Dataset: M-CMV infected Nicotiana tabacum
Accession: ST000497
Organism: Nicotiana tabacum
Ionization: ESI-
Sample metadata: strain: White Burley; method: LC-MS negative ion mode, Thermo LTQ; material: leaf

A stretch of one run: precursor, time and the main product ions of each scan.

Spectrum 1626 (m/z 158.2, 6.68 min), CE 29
strong (>30%): 158.0
weak (<5%): 110.9 111.8 112.9 128.9 138.8 139.9

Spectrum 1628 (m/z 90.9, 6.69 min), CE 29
strong (>30%): 90.9
weak (<5%): 72.0

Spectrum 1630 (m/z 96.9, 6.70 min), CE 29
strong (>30%): 96.7
weak (<5%): 52.7

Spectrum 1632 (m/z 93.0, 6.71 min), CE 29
strong (>30%): 92.8
weak (<5%): 62.0

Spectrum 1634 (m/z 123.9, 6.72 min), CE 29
strong (>30%): 61.8 79.7 123.8
medium (5-30%): 104.8
weak (<5%): 78.4 91.7 92.6 104.0 105.9

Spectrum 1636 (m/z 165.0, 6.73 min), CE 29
strong (>30%): 101.8 120.9 135.8 137.0 148.8
medium (5-30%): 74.7 118.8 132.9 147.0 165.0

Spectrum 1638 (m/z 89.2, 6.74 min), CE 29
strong (>30%): 89.0
medium (5-30%): 88.2

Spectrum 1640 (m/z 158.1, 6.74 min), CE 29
strong (>30%): 158.0
weak (<5%): 111.7 113.0 115.0 129.0

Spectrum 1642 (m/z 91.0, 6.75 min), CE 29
strong (>30%): 90.7
weak (<5%): 61.0 70.9 71.9 89.1

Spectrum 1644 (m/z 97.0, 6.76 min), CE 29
strong (>30%): 52.7
weak (<5%): 68.0

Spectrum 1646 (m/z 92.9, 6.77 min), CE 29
strong (>30%): 92.8
weak (<5%): 72.9 73.8

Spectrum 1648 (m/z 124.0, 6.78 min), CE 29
strong (>30%): 61.7 79.7 123.8
medium (5-30%): 78.9 103.9 105.0
weak (<5%): 91.7

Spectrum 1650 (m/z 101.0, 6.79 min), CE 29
strong (>30%): 100.8
weak (<5%): 81.8

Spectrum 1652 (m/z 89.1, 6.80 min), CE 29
strong (>30%): 88.7
medium (5-30%): 87.8

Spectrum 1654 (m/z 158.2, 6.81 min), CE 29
strong (>30%): 158.1
weak (<5%): 96.8 110.8 111.8 113.0

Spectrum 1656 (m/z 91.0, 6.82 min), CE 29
strong (>30%): 90.9
medium (5-30%): 89.9

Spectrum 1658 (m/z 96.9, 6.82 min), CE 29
strong (>30%): 96.8
weak (<5%): 52.7

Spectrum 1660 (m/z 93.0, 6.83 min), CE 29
strong (>30%): 92.8
weak (<5%): 59.0 73.8

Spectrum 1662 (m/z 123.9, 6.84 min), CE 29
strong (>30%): 61.8 79.7 123.9
medium (5-30%): 79.1 104.9 105.8
weak (<5%): 59.8 91.8 103.7

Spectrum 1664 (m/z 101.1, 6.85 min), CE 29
strong (>30%): 100.8
weak (<5%): 72.9 74.0 81.8

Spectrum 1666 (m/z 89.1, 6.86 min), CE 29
strong (>30%): 88.7
medium (5-30%): 87.7

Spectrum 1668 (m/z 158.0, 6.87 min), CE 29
strong (>30%): 158.1
weak (<5%): 111.7 112.9 139.0 141.0

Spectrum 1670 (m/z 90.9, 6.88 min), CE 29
strong (>30%): 90.9
weak (<5%): 89.2

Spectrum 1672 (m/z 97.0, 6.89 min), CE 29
strong (>30%): 96.7
weak (<5%): 52.8

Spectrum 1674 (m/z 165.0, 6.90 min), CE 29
strong (>30%): 73.7 101.8 121.0 133.0 135.8 136.9 147.0 148.9
medium (5-30%): 74.8 165.0

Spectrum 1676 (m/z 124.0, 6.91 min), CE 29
strong (>30%): 61.7 79.6 123.8
medium (5-30%): 104.8
weak (<5%): 78.0 103.7 105.6

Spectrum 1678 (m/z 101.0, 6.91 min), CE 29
strong (>30%): 100.8
weak (<5%): 72.9 75.0 81.8

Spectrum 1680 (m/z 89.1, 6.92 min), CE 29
strong (>30%): 88.7
medium (5-30%): 87.7

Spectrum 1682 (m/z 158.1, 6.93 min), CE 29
strong (>30%): 158.0
weak (<5%): 97.0 111.0 111.9 112.9 113.9 129.0 129.9 139.0 140.9

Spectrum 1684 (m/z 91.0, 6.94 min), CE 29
strong (>30%): 90.7
weak (<5%): 58.9 71.0 72.0

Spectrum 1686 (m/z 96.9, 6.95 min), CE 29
strong (>30%): 96.8
weak (<5%): 52.7

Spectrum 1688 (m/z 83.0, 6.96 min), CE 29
strong (>30%): 82.8

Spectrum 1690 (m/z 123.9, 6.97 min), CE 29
strong (>30%): 61.8 79.8 123.8
medium (5-30%): 79.1 104.8
weak (<5%): 59.7 91.8 103.9

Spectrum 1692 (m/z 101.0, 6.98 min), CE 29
strong (>30%): 100.9
weak (<5%): 72.9 81.8

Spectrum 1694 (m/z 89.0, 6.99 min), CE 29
strong (>30%): 88.7
medium (5-30%): 87.7

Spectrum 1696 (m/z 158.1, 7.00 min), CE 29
strong (>30%): 158.1
weak (<5%): 111.9 113.0 139.0 140.0

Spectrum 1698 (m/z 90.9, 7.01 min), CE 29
strong (>30%): 90.7
weak (<5%): 72.9 88.9

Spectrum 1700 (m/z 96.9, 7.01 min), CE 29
strong (>30%): 96.8
weak (<5%): 52.2 52.9

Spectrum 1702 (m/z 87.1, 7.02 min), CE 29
strong (>30%): 86.7
medium (5-30%): 85.8

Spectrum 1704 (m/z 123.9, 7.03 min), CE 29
strong (>30%): 61.6 79.6
medium (5-30%): 104.9 123.9
weak (<5%): 59.8 70.9 92.9 104.0

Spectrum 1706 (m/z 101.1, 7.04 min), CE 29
strong (>30%): 100.7
weak (<5%): 72.9 75.9 81.7

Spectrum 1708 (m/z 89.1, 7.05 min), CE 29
strong (>30%): 88.9
weak (<5%): 58.9

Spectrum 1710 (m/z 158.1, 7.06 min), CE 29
strong (>30%): 158.1
weak (<5%): 111.7 112.9 138.9 140.1 140.9

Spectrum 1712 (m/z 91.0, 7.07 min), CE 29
strong (>30%): 90.7
weak (<5%): 71.0 72.1 89.2

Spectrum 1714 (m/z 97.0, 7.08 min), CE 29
strong (>30%): 96.7
weak (<5%): 52.8

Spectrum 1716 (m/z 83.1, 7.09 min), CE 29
strong (>30%): 82.7
weak (<5%): 81.8

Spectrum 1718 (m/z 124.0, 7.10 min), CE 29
strong (>30%): 61.7 79.8
medium (5-30%): 79.2 104.9 123.8
weak (<5%): 59.7 103.9

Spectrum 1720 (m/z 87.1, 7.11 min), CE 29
strong (>30%): 86.8
medium (5-30%): 86.0

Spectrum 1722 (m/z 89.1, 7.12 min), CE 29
strong (>30%): 88.7
medium (5-30%): 87.8

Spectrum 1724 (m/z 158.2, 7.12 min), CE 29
strong (>30%): 158.1
weak (<5%): 96.9 111.8 112.9 113.9 138.9 141.0

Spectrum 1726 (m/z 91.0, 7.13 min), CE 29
strong (>30%): 90.8
weak (<5%): 59.0 59.9 71.9

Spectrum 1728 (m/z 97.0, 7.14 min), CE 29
strong (>30%): 96.7
weak (<5%): 52.7

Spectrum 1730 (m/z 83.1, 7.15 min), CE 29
strong (>30%): 82.7

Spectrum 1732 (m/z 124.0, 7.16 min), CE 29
strong (>30%): 61.6 79.6 123.9
medium (5-30%): 104.8
weak (<5%): 76.6 96.7 105.9

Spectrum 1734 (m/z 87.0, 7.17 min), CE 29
strong (>30%): 86.7
medium (5-30%): 85.8

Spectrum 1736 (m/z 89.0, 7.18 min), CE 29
strong (>30%): 88.7
medium (5-30%): 87.7

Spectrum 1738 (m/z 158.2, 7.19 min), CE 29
strong (>30%): 158.1
weak (<5%): 110.9 111.8 112.9 113.8 115.0 129.0 138.9 140.0 141.0

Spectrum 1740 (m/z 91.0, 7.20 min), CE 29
strong (>30%): 90.7
weak (<5%): 59.9

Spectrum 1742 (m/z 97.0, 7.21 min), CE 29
strong (>30%): 96.8
weak (<5%): 52.8

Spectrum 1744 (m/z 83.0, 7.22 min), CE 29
strong (>30%): 82.7

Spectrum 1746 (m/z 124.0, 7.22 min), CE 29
strong (>30%): 61.8 79.6 123.8
medium (5-30%): 104.9
weak (<5%): 91.9

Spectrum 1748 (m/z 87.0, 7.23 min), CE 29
strong (>30%): 86.7
medium (5-30%): 85.8

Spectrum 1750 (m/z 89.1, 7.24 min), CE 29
strong (>30%): 74.9

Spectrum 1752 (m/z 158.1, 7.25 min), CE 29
strong (>30%): 158.0
weak (<5%): 111.8 113.0 114.0 129.0 138.9

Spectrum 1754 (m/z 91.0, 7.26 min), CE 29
strong (>30%): 90.8
weak (<5%): 58.9 89.0

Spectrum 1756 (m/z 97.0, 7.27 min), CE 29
strong (>30%): 96.7
weak (<5%): 52.7

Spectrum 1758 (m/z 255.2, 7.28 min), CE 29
strong (>30%): 237.1 255.1
medium (5-30%): 166.8 193.0 210.9 234.3 238.0 245.9
weak (<5%): 96.9 197.2

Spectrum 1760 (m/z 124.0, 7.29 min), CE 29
strong (>30%): 61.8 79.6 123.9
medium (5-30%): 79.0 104.9
weak (<5%): 59.9 78.2 92.0

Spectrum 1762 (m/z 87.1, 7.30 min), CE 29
strong (>30%): 86.9
medium (5-30%): 86.2

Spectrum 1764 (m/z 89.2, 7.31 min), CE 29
strong (>30%): 88.7
weak (<5%): 87.8

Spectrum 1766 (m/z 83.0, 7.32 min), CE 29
strong (>30%): 82.8
weak (<5%): 81.8

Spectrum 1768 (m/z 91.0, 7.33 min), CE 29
strong (>30%): 90.7
weak (<5%): 72.0

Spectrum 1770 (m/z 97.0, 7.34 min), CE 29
strong (>30%): 96.7
weak (<5%): 52.7

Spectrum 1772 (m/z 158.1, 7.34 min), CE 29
strong (>30%): 158.0
weak (<5%): 97.0 111.8 112.9 138.8

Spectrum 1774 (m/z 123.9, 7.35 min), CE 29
strong (>30%): 61.7 79.5 124.0
medium (5-30%): 104.9
weak (<5%): 59.8

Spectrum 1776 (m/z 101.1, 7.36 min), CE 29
strong (>30%): 100.8
weak (<5%): 72.8 74.0 76.0 81.8

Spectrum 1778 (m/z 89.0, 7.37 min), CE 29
strong (>30%): 88.7
medium (5-30%): 87.8

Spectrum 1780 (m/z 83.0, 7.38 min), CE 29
strong (>30%): 82.7
weak (<5%): 81.8

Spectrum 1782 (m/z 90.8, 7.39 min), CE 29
strong (>30%): 90.7
weak (<5%): 88.9

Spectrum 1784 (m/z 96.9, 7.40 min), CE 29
strong (>30%): 96.6
weak (<5%): 52.8

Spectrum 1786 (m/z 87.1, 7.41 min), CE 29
strong (>30%): 86.8

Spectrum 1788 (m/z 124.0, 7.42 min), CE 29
strong (>30%): 61.7 79.6
medium (5-30%): 104.9 123.9
weak (<5%): 103.8

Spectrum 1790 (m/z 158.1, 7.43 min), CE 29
strong (>30%): 158.0
weak (<5%): 111.1 111.9 112.9 129.0 139.0 140.9

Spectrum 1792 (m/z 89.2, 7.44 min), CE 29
strong (>30%): 88.7
medium (5-30%): 87.8

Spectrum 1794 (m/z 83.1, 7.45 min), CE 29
strong (>30%): 82.7

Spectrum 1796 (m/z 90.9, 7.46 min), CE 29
strong (>30%): 90.7
weak (<5%): 88.9

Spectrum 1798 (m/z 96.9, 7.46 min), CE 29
strong (>30%): 96.6
weak (<5%): 52.8

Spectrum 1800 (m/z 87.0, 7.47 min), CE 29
strong (>30%): 86.7
medium (5-30%): 85.9

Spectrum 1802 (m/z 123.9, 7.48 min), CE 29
strong (>30%): 61.7 79.6 123.8
medium (5-30%): 104.8 105.9
weak (<5%): 59.7 91.7 103.8

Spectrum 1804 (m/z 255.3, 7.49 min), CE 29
strong (>30%): 237.1 255.3
medium (5-30%): 165.7 193.9 228.0 233.0 234.1 241.8 242.8 246.1

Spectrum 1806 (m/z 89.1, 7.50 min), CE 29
strong (>30%): 88.8
weak (<5%): 58.9
